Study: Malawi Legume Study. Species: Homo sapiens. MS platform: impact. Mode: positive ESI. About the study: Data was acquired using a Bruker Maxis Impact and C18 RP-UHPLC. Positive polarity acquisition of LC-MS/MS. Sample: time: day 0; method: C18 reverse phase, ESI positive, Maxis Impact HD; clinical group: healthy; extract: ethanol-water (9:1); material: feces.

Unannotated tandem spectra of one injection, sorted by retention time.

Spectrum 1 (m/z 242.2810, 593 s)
85.103 105
90.957 39
106.950 112
135.118 39
144.045 61
145.076 102
182.124 49
184.166 54
184.891 41
184.975 58
190.138 63
195.969 49
202.135 46
212.133 73
242.284 999

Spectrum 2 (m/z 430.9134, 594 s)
90.979 121
101.070 223
123.016 89
123.042 93
134.018 67
139.083 73
140.995 54
158.961 153
176.985 102
191.104 105
201.103 70
207.102 83
216.921 54
226.953 999
227.954 70
244.031 77
251.893 61
258.006 73
276.948 102
295.106 64
303.294 80
313.201 93
373.160 73
382.900 80
386.860 61
386.980 54
388.290 96
389.156 80
391.193 57
402.879 61
421.040 109
428.226 99
428.305 428
428.355 112
429.288 712
429.371 57

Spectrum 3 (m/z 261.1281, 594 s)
90.978 105
91.978 29
126.028 75
133.075 31
147.012 33
158.934 44
179.101 33
187.009 37
203.062 48
206.126 72
217.130 37
218.137 29
245.083 59
249.120 35
261.130 999

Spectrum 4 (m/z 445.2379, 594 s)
90.976 46
117.088 44
146.028 58
170.034 72
175.036 58
193.121 44
195.965 92
221.120 62
226.958 85
235.034 60
235.127 51
237.106 44
243.922 55
252.278 65
263.954 44
298.021 95
307.938 42
334.960 53
343.161 53
354.154 48
357.196 51
367.066 48
369.189 60
377.064 62
377.158 42
377.235 78
399.237 138
400.225 83
400.251 74
401.968 62
443.211 76
443.256 81
443.296 180
443.337 346
443.494 53
445.240 999

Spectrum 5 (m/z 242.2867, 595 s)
90.977 545
107.970 726
148.087 666
167.084 545
174.012 999
185.083 575
186.100 999
187.126 605
188.092 636
193.884 817
195.971 817
226.129 696
227.108 696
227.201 605
227.250 605

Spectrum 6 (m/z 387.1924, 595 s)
89.057 204
104.997 194
123.047 287
125.020 213
142.943 296
149.014 167
152.008 398
184.984 241
190.017 194
191.025 296
195.103 370
197.077 157
197.113 185
203.952 185
214.224 407
216.924 157
223.040 176
237.105 185
239.048 333
255.094 167
267.147 185
283.150 185
291.154 167
317.005 259
318.997 185
331.107 176
331.178 157
339.164 157
339.370 185
341.190 555
342.191 157
343.962 167
347.072 185
358.191 287
385.225 999
385.257 944

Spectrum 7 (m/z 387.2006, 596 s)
80.944 22
87.977 25
90.977 48
104.006 24
151.114 30
152.008 44
164.077 25
169.081 22
179.008 34
181.082 22
183.059 24
193.045 24
218.914 28
223.089 27
233.078 27
234.037 38
235.780 38
241.984 28
257.940 44
275.906 25
320.961 41
329.173 34
331.214 25
333.166 22
341.186 76
342.086 22
342.191 55
350.384 31
385.175 69
385.255 125
385.291 105
387.200 999

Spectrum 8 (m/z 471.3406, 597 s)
80.948 720
101.066 534
138.068 767
148.006 372
158.968 534
165.092 511
169.030 743
173.990 790
190.048 372
200.954 441
209.115 441
221.192 488
226.954 488
234.031 859
236.097 488
261.972 395
281.128 488
311.315 743
337.100 790
339.184 999
340.176 395
365.196 488
395.882 697
428.369 767
429.334 441
468.313 488
468.467 534
469.129 488
469.264 999

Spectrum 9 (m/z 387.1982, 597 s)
80.947 52
87.974 44
90.974 40
101.072 75
123.043 46
147.016 50
168.042 77
169.040 83
177.085 40
181.074 32
190.006 40
195.064 44
197.073 42
216.933 115
219.103 54
220.960 36
234.022 38
241.153 46
255.095 50
256.155 34
259.914 34
268.198 38
281.257 66
287.149 44
296.204 32
322.966 38
333.246 62
341.179 109
341.198 111
371.237 87
384.912 70
385.143 38
385.179 89
385.252 147
387.195 999

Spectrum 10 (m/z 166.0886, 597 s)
83.058 16
84.045 31
97.076 16
107.009 19
107.059 19
108.004 17
123.088 12
124.048 14
124.087 999
125.084 86
125.985 12
126.065 18
147.095 16
148.083 70
148.141 36
149.083 29
150.119 13

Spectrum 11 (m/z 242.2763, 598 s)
80.947 350
82.947 267
90.977 999
97.100 300
106.952 700
107.947 400
107.964 400
122.071 400
124.074 267
172.081 350
174.019 433
192.000 416
195.974 700
213.982 350
214.141 283

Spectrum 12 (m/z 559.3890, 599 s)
100.082 51
107.045 48
150.192 67
157.120 57
169.084 53
177.128 97
180.106 55
181.082 55
203.128 59
209.075 57
216.928 53
235.156 48
260.008 48
261.173 65
265.100 53
271.116 51
280.171 57
288.024 53
297.894 51
317.883 59
346.957 51
354.982 57
446.094 63
468.872 48
471.934 57
473.338 48
499.052 57
515.311 120
536.361 65
541.005 48
556.375 97
556.442 97
557.287 53
557.370 86
557.508 67
559.382 999

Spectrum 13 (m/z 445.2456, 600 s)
85.025 31
98.032 37
98.929 54
101.072 50
107.083 29
128.952 46
179.062 29
181.064 55
183.060 46
195.970 67
210.020 33
226.949 68
233.024 31
237.110 36
241.038 31
243.026 46
256.234 47
259.031 37
261.036 52
275.076 29
288.118 31
298.021 34
298.997 37
302.174 29
331.945 59
341.195 44
371.227 33
399.230 102
399.937 31
400.934 39
424.405 37
430.933 42
443.231 36
443.291 122
443.336 376
445.244 999

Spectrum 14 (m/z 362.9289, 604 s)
80.944 49
90.974 916
97.061 74
124.040 68
126.033 114
141.101 62
148.935 105
158.963 604
163.067 62
163.888 126
182.891 77
208.099 83
217.017 55
226.951 999
228.955 68
235.021 59
246.105 80
261.184 52
295.072 59
295.099 99
295.895 55
302.885 49
303.170 111
307.152 126
323.109 59
335.181 77
361.036 71
361.149 247
361.189 62
361.279 77

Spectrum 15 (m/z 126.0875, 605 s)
83.061 203
84.040 148
85.044 176
86.093 165
97.073 88
126.088 999

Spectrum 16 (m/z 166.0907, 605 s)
83.061 30
84.045 25
87.052 23
107.055 21
120.081 27
123.091 13
124.064 29
124.087 999
125.084 96
143.996 17
148.084 25
149.042 18
149.069 14
150.059 11
151.099 19

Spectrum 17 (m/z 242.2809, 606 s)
90.973 999
107.968 781
141.166 265
152.964 437
156.971 281
161.088 453
165.080 375
175.078 312
195.970 734
200.031 328
225.111 312

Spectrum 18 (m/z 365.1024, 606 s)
90.976 999
97.063 153
124.085 168
125.094 160
158.967 620
175.036 197
178.130 168
184.894 124
191.015 299
201.084 153
213.127 241
218.920 131
226.924 131
226.945 146
228.980 175
237.103 182
252.882 182
267.112 131
270.132 160
277.142 160
305.170 175
316.983 211
329.258 160
347.096 131
363.207 131
363.261 146
363.315 124

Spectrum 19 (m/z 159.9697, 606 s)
90.976 999
128.004 102
134.069 57
135.069 59
144.029 76

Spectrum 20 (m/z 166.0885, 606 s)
81.032 17
83.062 29
84.045 56
96.916 18
107.059 29
109.002 13
124.045 23
124.087 999
125.070 64
125.084 85
147.083 17
148.061 19
148.083 16
150.098 29
151.013 45

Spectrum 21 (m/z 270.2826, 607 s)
132.987 72
134.999 96
144.004 66
148.086 78
185.106 60
196.082 75
197.086 66
227.070 60
230.141 216
243.130 54
270.280 999

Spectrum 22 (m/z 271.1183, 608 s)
124.091 234
135.053 124
148.086 558
149.069 158
149.084 131
150.064 186
190.117 138
195.101 145
196.136 124
198.103 117
199.142 110
200.017 124
205.021 138
213.113 145
230.140 902
230.757 110
231.142 358
231.197 131
254.242 117
254.935 172
271.117 999

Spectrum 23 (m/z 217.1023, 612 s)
80.945 103
90.976 76
127.051 29
132.085 35
144.081 20
166.061 37
176.120 31
177.107 18
191.070 20
217.104 999

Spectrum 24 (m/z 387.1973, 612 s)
95.051 42
101.076 36
148.014 53
151.004 57
152.008 57
155.962 51
161.007 36
169.033 131
170.027 51
171.080 76
183.061 80
184.977 36
190.972 70
206.854 47
218.917 116
237.970 36
259.002 40
265.103 66
283.142 59
284.156 51
297.157 38
297.270 44
300.995 36
320.124 36
341.192 152
342.201 57
385.172 220
385.257 493
385.287 343
387.198 999

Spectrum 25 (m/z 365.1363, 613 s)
80.947 59
87.976 52
90.977 624
99.044 54
105.093 115
107.009 40
158.965 404
159.959 38
162.998 157
170.025 59
191.067 57
193.053 61
195.063 48
202.052 42
209.076 36
213.121 65
222.071 57
226.902 82
226.952 402
227.032 42
227.952 57
231.000 48
237.111 84
247.147 38
258.098 57
297.126 38
299.091 46
307.200 69
319.189 67
321.914 44
362.233 50
363.122 48
363.181 212
363.226 138
363.298 61
365.137 999

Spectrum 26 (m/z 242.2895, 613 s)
87.975 965
105.003 689
107.965 620
154.033 999
172.087 861
173.106 792
173.976 585
184.081 930
197.091 999
201.139 620

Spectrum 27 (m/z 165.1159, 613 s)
80.947 25
83.062 54
84.046 28
85.044 31
107.058 55
107.088 31
120.084 48
123.093 115
124.086 999
125.090 51
136.085 52
137.102 43
148.088 151
150.077 49
165.115 357

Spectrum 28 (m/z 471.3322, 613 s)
101.069 37
119.014 51
121.109 41
123.038 45
147.012 37
148.955 41
154.009 47
155.122 41
177.052 39
181.079 51
185.218 82
191.019 71
199.017 58
199.064 43
205.111 45
212.031 43
231.027 99
233.027 51
234.014 39
240.137 51
319.120 43
326.878 39
336.932 58
336.990 36
337.099 79
353.195 49
363.160 49
404.963 41
413.273 45
425.233 43
457.053 47
469.129 45
469.184 45
469.233 41
469.290 105
471.328 999

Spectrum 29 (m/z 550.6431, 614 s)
158.961 467
177.109 532
182.958 290
195.969 306
205.045 403
205.081 355
226.955 306
237.110 290
259.114 467
298.346 999
298.994 306
300.940 403
310.157 338
322.971 322
337.212 355
339.084 451
342.911 484
343.146 838
344.113 387
350.004 467
359.158 322
415.016 355
416.215 306
423.967 371
433.877 322
447.441 290
487.376 306
491.300 387
501.935 387
518.592 290
530.347 387
537.393 322
547.273 290
547.369 338
548.582 355
548.695 290

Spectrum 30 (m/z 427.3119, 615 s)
90.977 999
107.028 159
123.115 188
126.018 159
156.014 123
158.962 453
161.131 159
195.968 159
218.088 129
226.924 165
226.954 987
235.117 212
244.047 135
253.155 129
256.114 141
259.072 170
283.263 153
294.897 129
295.155 135
307.147 176
311.150 170
321.944 170
325.197 135
351.350 176
354.961 170
362.979 176
366.294 194
373.313 147
395.284 123
397.189 147
402.065 147
409.341 176
412.225 176
425.215 699
425.359 165
425.691 188

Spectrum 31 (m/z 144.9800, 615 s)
85.038 23
86.041 11
100.051 13
103.954 11
121.966 999
122.973 16
123.964 37
131.960 130
144.982 302

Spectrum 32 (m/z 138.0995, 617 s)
78.034 659
97.077 359
98.061 779
110.072 999
119.060 539
121.077 459

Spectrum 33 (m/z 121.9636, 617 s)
80.047 70
84.046 109
120.083 74
121.967 999

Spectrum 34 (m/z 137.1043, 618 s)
109.073 51
111.054 61
122.086 93
137.106 999

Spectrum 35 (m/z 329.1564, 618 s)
90.977 282
105.001 53
123.059 44
124.084 53
135.001 42
137.054 57
138.066 48
158.961 84
165.167 53
189.088 38
190.020 40
190.896 51
195.970 48
197.135 59
202.112 42
207.124 160
230.123 42
253.895 36
255.116 38
259.029 34
267.118 53
269.075 76
270.161 65
277.126 44
284.272 34
284.806 48
296.168 57
327.157 36
327.181 89
327.213 67
327.393 112
329.156 999

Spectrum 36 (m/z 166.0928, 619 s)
80.947 16
83.058 32
84.045 11
107.058 54
123.091 52
124.086 999
125.073 118
126.046 19
132.063 17
135.091 15
136.078 19
148.086 54
149.071 17
150.056 16
150.101 13

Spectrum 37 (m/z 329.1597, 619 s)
80.026 94
90.976 267
105.008 87
137.056 101
152.967 94
162.999 69
163.109 121
170.037 101
172.998 83
174.013 55
181.089 125
183.063 149
195.977 163
197.079 135
200.037 62
207.125 191
213.980 59
225.072 69
240.141 139
255.119 118
259.010 62
261.137 73
284.162 69
294.204 83
327.152 83
327.272 90
327.390 146
329.155 999

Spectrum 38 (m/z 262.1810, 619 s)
86.993 292
90.977 280
126.026 792
148.010 536
158.959 548
160.089 207
161.099 219
164.083 317
173.982 366
176.135 268
184.111 232
192.073 280
207.117 280
262.180 999

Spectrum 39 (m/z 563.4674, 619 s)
81.027 44
102.072 48
103.014 46
104.009 64
126.030 106
158.971 72
193.067 42
225.077 46
225.187 54
233.036 48
264.939 40
283.260 46
289.155 42
294.944 52
299.131 42
300.319 66
327.040 46
351.178 58
362.914 42
368.951 42
375.255 44
382.233 74
391.240 50
429.150 56
515.269 58
515.315 62
532.224 48
560.256 50
560.377 187
560.526 150
560.879 42
561.192 58
561.247 90
561.319 999
561.525 68
563.463 102

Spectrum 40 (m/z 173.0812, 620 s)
85.078 787
129.950 489
130.062 999
131.059 340
132.023 659
132.081 531
158.083 468
